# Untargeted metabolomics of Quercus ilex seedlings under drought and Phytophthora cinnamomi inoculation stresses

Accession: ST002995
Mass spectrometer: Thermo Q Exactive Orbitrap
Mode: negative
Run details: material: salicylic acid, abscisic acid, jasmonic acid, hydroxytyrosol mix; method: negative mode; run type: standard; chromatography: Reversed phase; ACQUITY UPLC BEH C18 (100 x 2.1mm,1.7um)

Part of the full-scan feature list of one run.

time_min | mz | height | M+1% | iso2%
6.57 | 336.8557 | 1.1e5 | - | -
6.57 | 112.4053 | 1.0e5 | - | -
6.57 | 113.0070 | 8.7e4 | - | -
6.57 | 270.9000 | 8.7e4 | - | -
6.57 | 112.9651 | 8.4e4 | - | -
6.59 | 118.9266 | 6.2e5 | - | -
6.59 | 99.9256 | 5.8e5 | - | -
6.59 | 113.5579 | 2.8e5 | - | -
6.59 | 311.9342 | 1.1e5 | - | -
6.59 | 152.0431 | 9.3e4 | - | -
6.59 | 138.0195 | 8.8e4 | - | -
6.59 | 321.0435 | 8.8e4 | - | -
6.59 | 113.1223 | 8.8e4 | - | -
6.59 | 149.9620 | 8.7e4 | - | -
6.60 | 371.9005 | 5.4e5 | - | -
6.60 | 384.8841 | 3.9e5 | - | -
6.60 | 129.9363 | 1.6e5 | - | -
6.62 | 330.8988 | 1.5e5 | - | -
6.62 | 458.8376 | 9.9e4 | - | -
6.62 | 508.8759 | 9.8e4 | - | -
6.63 | 378.9181 | 7.0e5 | - | -
6.63 | 166.9241 | 1.6e5 | - | -
6.63 | 112.9988 | 1.4e5 | - | -
6.63 | 164.9444 | 1.1e5 | - | -
6.63 | 241.9134 | 1.0e5 | - | -
6.63 | 113.0077 | 8.1e4 | - | -
6.64 | 467.8359 | 1.3e5 | - | -
6.64 | 440.8888 | 1.2e5 | - | -
6.64 | 161.0355 | 9.0e4 | - | -
6.64 | 191.9461 | 8.7e4 | - | -
6.64 | 246.9361 | 8.6e4 | - | -
6.66 | 269.1393 | 5.0e5 | 17 | -
6.66 | 91.4604 | 1.1e5 | - | -
6.66 | 374.9062 | 9.3e4 | - | -
6.66 | 337.1267 | 8.9e4 | - | -
6.66 | 396.8665 | 8.8e4 | - | -
6.67 | 99.9256 | 6.0e5 | - | -
6.67 | 390.8500 | 1.3e5 | - | -
6.67 | 582.8803 | 1.2e5 | - | -
6.67 | 113.0024 | 9.8e4 | - | -
6.67 | 176.9520 | 8.3e4 | - | -
6.68 | 362.9406 | 1.5e5 | - | -
6.70 | 89.0243 | 8.7e5 | - | -
6.70 | 118.9266 | 6.7e5 | - | -
6.70 | 96.9663 | 1.6e5 | - | -
6.71 | 204.1154 | 1.1e6 | - | -
6.71 | 301.1022 | 6.2e5 | - | -
6.71 | 323.0844 | 4.4e5 | - | -
6.71 | 503.0468 | 4.2e5 | - | -
6.71 | 445.0580 | 3.4e5 | - | -
6.71 | 529.0609 | 3.2e5 | - | -
6.71 | 394.0718 | 3.1e5 | - | -
6.71 | 476.0384 | 2.4e5 | - | -
6.71 | 359.1163 | 1.9e5 | - | -
6.71 | 110.9840 | 1.7e5 | - | -
6.71 | 541.0443 | 1.6e5 | - | -
6.71 | 413.0548 | 1.5e5 | - | -
6.72 | 617.2340 | 1.2e6 | - | -
6.72 | 201.1284 | 1.2e6 | - | -
6.72 | 321.0872 | 1.2e6 | - | -
6.72 | 403.0462 | 8.6e5 | - | -
6.72 | 139.0762 | 8.4e5 | - | -
6.72 | 461.0742 | 7.6e5 | 26 | -
6.72 | 125.0606 | 6.9e5 | - | -
6.72 | 167.0712 | 6.0e5 | - | -
6.72 | 265.1621 | 5.5e5 | - | -
6.72 | 261.1187 | 5.3e5 | - | -
6.72 | 519.0622 | 5.3e5 | - | -
6.72 | 499.0288 | 4.4e5 | - | -
6.72 | 138.0685 | 4.0e5 | - | -
6.72 | 647.2243 | 3.8e5 | - | -
6.72 | 481.0645 | 3.7e5 | - | -
6.72 | 411.0591 | 3.5e5 | - | -
6.72 | 163.0762 | 3.3e5 | - | -
6.72 | 389.0748 | 3.2e5 | - | -
6.72 | 671.0529 | 3.1e5 | - | -
6.72 | 137.0606 | 2.9e5 | - | -
6.72 | 123.0815 | 2.6e5 | - | -
6.72 | 443.1923 | 2.6e5 | - | -
6.72 | 950.7599 | 2.4e5 | - | -
6.72 | 347.0896 | 2.3e5 | - | -
6.72 | 611.2165 | 2.1e5 | - | -
6.72 | 544.0255 | 2.1e5 | - | -
6.72 | 482.0047 | 1.8e5 | - | -
6.72 | 513.0452 | 1.7e5 | - | -
6.72 | 460.0226 | 1.6e5 | - | -
6.72 | 431.0412 | 1.5e5 | - | -
6.72 | 250.8313 | 1.3e5 | - | -
6.72 | 264.9244 | 1.2e5 | - | -
6.74 | 248.9467 | 2.8e5 | - | -
6.74 | 603.0660 | 2.7e5 | - | -
6.74 | 204.9705 | 2.1e5 | - | -
6.74 | 261.1125 | 1.1e5 | - | -
6.74 | 315.1443 | 8.2e4 | - | -
6.75 | 116.9241 | 1.4e5 | - | -
6.75 | 91.4606 | 1.3e5 | - | -
6.75 | 215.0328 | 1.1e5 | - | -
6.75 | 267.1235 | 1.0e5 | - | -
6.76 | 99.9256 | 7.0e5 | - | -
6.76 | 257.1393 | 4.7e5 | - | -
